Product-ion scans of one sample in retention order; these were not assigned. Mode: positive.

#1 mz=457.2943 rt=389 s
69.0698 999
81.0697 558
83.0853 427
95.0853 529
97.0645 417
107.0853 500
119.0852 605
203.1790 601
439.2812 483
457.2908 935

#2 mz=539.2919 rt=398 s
69.0698 24
161.0957 34
189.0907 38
243.1377 19
353.2076 477
354.2111 52
413.2280 15
421.1972 20
479.2754 999
480.2788 165

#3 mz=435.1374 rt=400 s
255.2103 130
256.2137 284
273.2206 190
274.2242 396
333.0883 126
334.0914 417
335.0853 999
336.0889 108
416.3214 223
435.1389 122

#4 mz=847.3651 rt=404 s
201.1633 67
336.0030 152
345.0159 55
392.0653 999
393.0682 115
432.0963 135
448.1279 923
449.1317 167
476.1226 214
606.2371 82

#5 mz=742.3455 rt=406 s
336.0030 134
348.1369 94
392.0655 999
393.0685 111
430.1660 121
448.1279 837
449.1313 123
486.2285 96
545.2426 993
546.2458 188

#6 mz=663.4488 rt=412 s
180.1015 126
198.1121 736
337.2040 120
355.2147 238
365.2061 568
369.2302 999
387.2408 904
388.2440 99
410.2567 543
663.4495 674

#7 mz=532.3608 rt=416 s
195.0025 99
198.1122 44
220.0940 999
221.0975 49
335.1968 57
335.2547 794
336.2583 90
339.2878 31
353.2000 37
532.3618 424

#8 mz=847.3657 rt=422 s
201.1633 123
336.0030 159
392.0652 999
393.0677 109
432.0963 169
448.1278 929
449.1320 156
476.1227 299
606.2369 138
650.2612 71

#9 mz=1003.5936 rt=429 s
412.1556 304
421.1408 98
438.1433 169
440.1877 101
465.1305 757
609.2596 982
610.2629 168
637.2911 278
680.3087 999
681.3116 195

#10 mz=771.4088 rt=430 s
281.0574 127
336.0030 143
351.0988 63
377.1998 118
392.0652 999
393.0682 112
448.1277 882
449.1307 124
574.3044 552
575.3076 111

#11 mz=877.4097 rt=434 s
364.0704 276
392.0652 873
412.1555 279
438.1434 719
448.1275 932
465.1309 999
483.2063 318
609.2603 817
662.2994 454
680.3087 914

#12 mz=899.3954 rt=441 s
412.1559 395
421.1411 136
438.1432 218
465.1308 937
609.2599 999
610.2627 207
637.2911 291
680.3088 741
681.3121 189
899.3909 147

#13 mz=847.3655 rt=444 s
201.1635 127
336.0032 150
392.0654 999
393.0685 110
432.0963 162
448.1281 865
449.1323 167
476.1229 271
606.2374 125
650.2630 77

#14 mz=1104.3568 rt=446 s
154.0495 338
392.0654 761
405.0729 979
431.0878 206
448.1278 813
459.1198 271
460.1276 348
461.1356 999
712.1583 497
1104.3531 653

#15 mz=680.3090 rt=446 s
364.0710 150
412.1560 383
421.1411 145
438.1433 245
465.1309 999
466.1336 145
609.2600 817
610.2631 193
637.2916 259
680.3091 392

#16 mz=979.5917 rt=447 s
364.0709 92
412.1557 288
438.1429 162
440.1880 111
465.1309 728
609.2599 999
610.2629 197
637.2913 275
680.3091 985
681.3118 215

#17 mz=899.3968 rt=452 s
412.1557 363
438.1435 230
440.1877 120
465.1306 904
609.2598 999
610.2629 240
637.2913 310
680.3088 842
681.3116 221
899.3913 168

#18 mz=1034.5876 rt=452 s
412.1557 274
421.1410 97
438.1432 166
440.1879 95
465.1306 709
609.2597 982
610.2629 160
637.2909 287
680.3088 999
681.3114 186

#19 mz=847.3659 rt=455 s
201.1634 92
336.0032 135
392.0653 999
393.0682 118
432.0966 150
448.1278 960
449.1318 159
476.1228 254
606.2371 110
650.2628 66

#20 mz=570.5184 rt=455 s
72.0807 33
89.0595 64
98.0598 34
133.0856 45
182.1537 55
200.1641 957
201.1675 57
354.3356 79
529.1941 84
570.5187 999

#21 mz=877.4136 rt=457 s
392.0650 770
412.1556 258
438.1433 698
448.1275 890
465.1305 841
483.2051 260
609.2596 801
662.2988 497
680.3087 999
681.3113 291

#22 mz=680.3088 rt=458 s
364.0706 150
412.1559 391
421.1412 140
438.1433 263
440.1876 131
465.1306 999
609.2598 940
610.2629 225
637.2913 275
680.3088 444

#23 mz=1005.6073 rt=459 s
412.1557 326
421.1407 97
438.1432 185
440.1881 104
465.1305 801
609.2595 999
610.2627 189
637.2911 300
680.3086 960
681.3113 198

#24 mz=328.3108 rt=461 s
62.0601 999
63.0572 23
63.0634 132
69.0698 38
81.0697 25
83.0853 32
95.0853 28
309.2978 34
310.2803 72
328.3108 52

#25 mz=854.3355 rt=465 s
154.0494 531
210.1119 326
392.0652 915
431.0885 203
445.1042 201
448.1277 999
449.1307 146
460.1279 653
461.1340 236
657.2322 234

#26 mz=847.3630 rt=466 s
336.0031 144
392.0653 984
393.0683 110
424.1277 47
432.0964 109
448.1279 999
449.1318 175
476.1227 205
606.2375 50
650.2628 48

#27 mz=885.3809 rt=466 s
412.1555 443
451.1147 775
465.1306 613
595.2448 999
596.2488 187
609.2598 656
623.2765 264
666.2939 804
680.3087 538
885.3753 236

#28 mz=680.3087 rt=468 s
364.0708 158
412.1560 416
421.1407 154
438.1433 271
465.1307 999
466.1333 141
609.2598 928
610.2628 187
637.2913 273
680.3090 436

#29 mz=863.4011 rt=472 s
378.0497 595
392.0648 639
424.1278 705
434.1123 999
448.1274 536
451.1151 816
465.1308 508
595.2454 768
666.2947 956
680.3085 524

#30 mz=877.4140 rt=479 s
364.0707 292
392.0650 693
412.1556 288
438.1434 726
448.1276 836
465.1307 857
609.2598 778
662.2990 442
680.3088 999
681.3119 297

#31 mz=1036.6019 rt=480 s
412.1558 273
438.1431 155
440.1883 90
465.1307 709
466.1335 85
609.2597 942
610.2631 188
637.2914 286
680.3088 999
681.3120 209

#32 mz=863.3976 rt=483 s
378.0491 353
392.0650 647
424.1280 647
434.1119 606
448.1276 623
451.1153 818
465.1302 361
595.2455 766
648.2840 487
666.2944 999

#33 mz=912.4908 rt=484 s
410.1402 255
412.1562 892
430.1667 334
484.2133 999
501.2164 425
502.2236 600
525.2399 340
697.3113 219
841.4409 516
912.4911 613

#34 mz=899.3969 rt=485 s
412.1560 366
438.1430 217
440.1878 127
465.1308 871
609.2599 999
610.2628 189
637.2917 269
680.3091 846
681.3119 189
899.3882 149

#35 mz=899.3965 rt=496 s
412.1560 397
438.1431 247
440.1879 128
465.1309 921
609.2600 999
610.2633 220
637.2916 313
680.3094 781
681.3125 202
899.3910 131

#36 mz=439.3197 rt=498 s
69.0699 999
81.0697 605
83.0854 468
85.0647 561
95.0854 635
107.0853 421
109.1010 443
399.2102 526
421.3119 414
439.3249 823

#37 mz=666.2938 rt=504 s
398.1404 161
407.1254 144
412.1562 227
424.1279 238
451.1152 999
452.1183 120
595.2451 902
596.2484 191
623.2758 255
666.2945 403

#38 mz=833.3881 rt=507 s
336.0755 195
364.0707 261
392.0656 533
435.0828 181
438.1436 999
448.1278 953
465.1306 359
471.1695 279
607.2449 433
636.2826 175

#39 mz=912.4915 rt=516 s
410.1403 254
412.1560 913
430.1666 315
484.2134 999
501.2163 470
502.2236 670
525.2399 304
697.3115 207
841.4412 608
912.4915 685

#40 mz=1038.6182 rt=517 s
184.0729 86
412.1558 281
438.1432 163
440.1874 90
465.1305 704
609.2596 972
610.2626 172
637.2910 281
680.3087 999
681.3114 183

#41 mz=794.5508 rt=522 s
81.0697 34
184.0729 87
220.0939 652
221.0973 39
319.2234 553
320.2269 53
579.4360 44
597.4473 999
598.4507 243
794.5509 447

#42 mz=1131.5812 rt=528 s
412.1557 643
465.1307 270
484.2132 725
502.2236 523
525.2404 322
769.3840 245
841.4410 506
912.4914 999
913.4958 260
1131.5754 920

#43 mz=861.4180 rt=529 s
336.0757 245
364.0705 287
392.0651 369
438.1436 999
448.1277 687
465.1308 502
476.1596 180
499.2006 285
607.2449 416
664.3141 193

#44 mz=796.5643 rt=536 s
81.0698 40
86.0963 106
124.9995 42
184.0730 999
220.0940 382
319.2240 47
321.2391 260
599.4631 616
600.4666 145
796.5657 258

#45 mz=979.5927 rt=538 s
259.0781 17
347.0935 22
365.1038 48
421.1301 27
537.3018 335
538.3052 55
699.3526 434
700.3558 87
817.5396 51
979.5920 999

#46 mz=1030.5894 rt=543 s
234.9535 54
309.0261 51
435.1464 63
487.1776 65
489.1929 152
507.2034 277
525.2137 999
526.2171 128
539.1933 64
566.2400 68

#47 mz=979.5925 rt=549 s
306.2782 42
347.0939 18
365.1041 13
537.3024 287
538.3059 42
699.3531 477
700.3566 87
760.3687 15
817.5402 49
979.5926 999

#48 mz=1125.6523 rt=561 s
85.0270 22
347.0936 68
509.1462 66
521.3069 77
567.1872 57
683.3578 25
801.5452 30
845.4093 318
846.4129 66
1125.6512 999

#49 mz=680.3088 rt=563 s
364.0707 125
412.1559 383
421.1406 141
438.1432 239
447.1177 118
465.1306 999
609.2598 988
610.2628 216
637.2911 297
680.3090 486

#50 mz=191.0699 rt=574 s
149.0234 6
150.0545 8
151.0387 10
174.0546 196
191.0698 999

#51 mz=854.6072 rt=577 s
154.0495 136
220.0940 488
321.2393 162
378.1900 163
392.0656 280
448.1282 279
460.1280 202
657.5044 999
658.5074 236
854.6086 457

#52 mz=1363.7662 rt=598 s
412.1556 277
430.1663 93
484.2131 356
502.2237 223
525.2400 165
697.3116 112
769.3839 142
841.4409 190
912.4913 161
1363.7645 999

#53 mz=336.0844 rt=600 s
187.9847 84
211.0007 113
229.9589 999
233.9902 155
238.9955 327
257.0063 107
280.0220 121
295.0575 240
313.0685 423
336.0843 508

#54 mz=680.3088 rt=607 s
364.0707 125
412.1559 318
421.1408 123
438.1433 208
465.1307 999
466.1337 128
609.2598 850
610.2629 170
637.2916 237
680.3091 385

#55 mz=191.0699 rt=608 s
135.1165 6
149.0818 21
150.0547 9
151.0384 11
174.0546 149
191.0699 999

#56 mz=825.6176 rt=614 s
242.1535 159
260.1643 137
270.1480 142
288.1587 272
306.1692 236
316.1536 174
334.1640 726
335.1674 83
352.1745 999
353.1785 115

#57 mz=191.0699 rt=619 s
135.1166 6
149.0817 30
150.0549 12
151.0385 12
151.0980 7
174.0546 166
191.0699 999

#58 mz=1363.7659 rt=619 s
412.1559 283
430.1662 93
484.2130 319
502.2239 211
525.2401 167
697.3117 106
769.3846 127
841.4408 199
912.4902 163
1363.7646 999

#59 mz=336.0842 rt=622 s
187.9850 92
211.0009 107
229.9589 999
233.9904 138
238.9956 355
257.0063 98
280.0219 79
295.0574 186
313.0685 328
336.0845 373

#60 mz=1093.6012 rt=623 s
198.1121 484
412.1559 317
438.1425 642
465.1308 705
467.2109 311
607.2444 344
609.2592 475
680.3090 613
878.4858 655
896.4966 999

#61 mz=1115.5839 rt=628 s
412.1557 341
465.1292 197
484.2135 225
596.2514 185
609.2974 298
825.4474 529
853.4651 155
896.4963 878
897.4991 254
1115.5822 999

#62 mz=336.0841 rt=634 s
187.9851 104
211.0006 108
229.9589 999
233.9902 128
238.9956 367
257.0060 135
280.0219 109
295.0576 284
313.0685 567
336.0844 628

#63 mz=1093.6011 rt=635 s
198.1120 598
438.1432 860
465.1309 999
467.2115 373
484.2130 388
607.2438 466
609.2595 643
680.3085 718
878.4860 858
896.4937 998

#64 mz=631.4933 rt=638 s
362.1873 182
418.2497 463
419.2532 79
474.3120 999
475.3151 222
530.3748 488
531.3781 124
586.4369 450
587.4407 130
631.4888 130

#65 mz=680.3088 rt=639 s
364.0706 125
412.1557 327
421.1408 125
438.1437 215
465.1307 999
466.1334 136
609.2600 766
610.2629 134
637.2916 267
680.3089 366

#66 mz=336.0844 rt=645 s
187.9850 93
211.0008 106
229.9590 999
233.9904 157
238.9957 323
257.0064 111
280.0219 120
295.0576 219
313.0685 358
336.0844 431

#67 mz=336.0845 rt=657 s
187.9847 80
211.0009 108
229.9590 999
233.9909 155
238.9957 360
257.0067 86
280.0228 94
295.0577 216
313.0688 350
336.0845 445

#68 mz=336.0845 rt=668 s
187.9843 88
211.0006 78
229.9589 999
233.9904 159
238.9956 320
257.0063 109
280.0227 106
295.0576 225
313.0685 423
336.0844 480

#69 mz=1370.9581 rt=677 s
439.2022 312
495.2648 791
496.2682 179
551.3273 519
552.3311 149
607.3895 486
608.3929 149
663.4516 999
664.4548 324
708.5090 162

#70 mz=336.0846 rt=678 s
187.9849 89
211.0009 92
229.9591 999
233.9903 151
238.9954 339
257.0062 114
280.0223 103
295.0580 180
313.0685 361
336.0845 396

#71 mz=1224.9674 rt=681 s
282.2787 106
306.2784 999
324.2888 314
383.1396 132
439.2019 328
495.2648 592
496.2687 91
551.3276 281
607.3894 235
663.4512 173

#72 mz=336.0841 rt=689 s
187.9850 95
211.0006 101
229.9590 999
233.9901 151
238.9955 318
257.0060 117
280.0218 94
295.0577 188
313.0686 357
336.0843 430

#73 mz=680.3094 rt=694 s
412.1549 257
421.1415 155
438.1441 215
439.2030 140
465.1308 999
495.2651 265
609.2603 804
610.2644 218
637.2896 166
680.3094 343

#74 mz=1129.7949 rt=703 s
330.1667 53
332.1821 63
509.2603 29
527.2717 540
528.2753 75
567.3022 65
847.5404 313
848.5439 81
933.7129 26
1129.7977 999

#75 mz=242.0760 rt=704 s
155.0961 82
161.0815 96
178.9597 66
199.1155 236
200.0943 52
200.1172 999
201.1208 119
202.1079 128
220.1181 65
242.0765 127

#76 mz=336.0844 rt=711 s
187.9849 92
211.0008 106
229.9590 999
233.9897 133
238.9956 329
257.0059 103
280.0225 82
295.0579 206
313.0685 376
336.0844 468

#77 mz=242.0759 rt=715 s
159.0670 56
161.0820 118
178.9601 62
199.1158 246
200.1172 999
201.1205 71
201.9753 123
202.1084 115
220.1189 126
242.0768 239

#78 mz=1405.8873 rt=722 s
509.1459 56
567.1875 49
843.3940 79
845.4088 97
846.4119 43
847.4239 93
1123.6343 91
1124.6377 56
1125.6486 95
1405.8862 999

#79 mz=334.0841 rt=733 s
158.9736 102
252.0305 76
270.0418 679
287.0559 64
288.0524 732
289.0555 61
293.0576 999
294.0606 102
311.0683 247
334.0842 426

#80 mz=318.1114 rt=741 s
197.8905 121
244.8594 291
253.8800 305
254.8437 309
272.0801 999
272.8542 720
276.8964 297
290.0905 302
295.0956 250
295.8681 192

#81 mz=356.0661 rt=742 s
212.9714 155
226.9506 241
230.9819 77
235.9876 144
240.9664 213
253.9978 999
272.0082 612
295.0242 108
328.0708 855
329.0742 72

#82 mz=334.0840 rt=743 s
158.9735 93
252.0303 64
270.0417 626
271.0444 49
288.0522 674
289.0552 49
293.0576 999
294.0605 82
311.0681 274
334.0841 141

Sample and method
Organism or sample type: Alternaria
Acquired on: Q Exactive
Run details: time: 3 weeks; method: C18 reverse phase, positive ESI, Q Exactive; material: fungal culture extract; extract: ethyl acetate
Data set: Chemical and Genetic Fungal Diversity
Tags: LCMS, ALTERNARIA
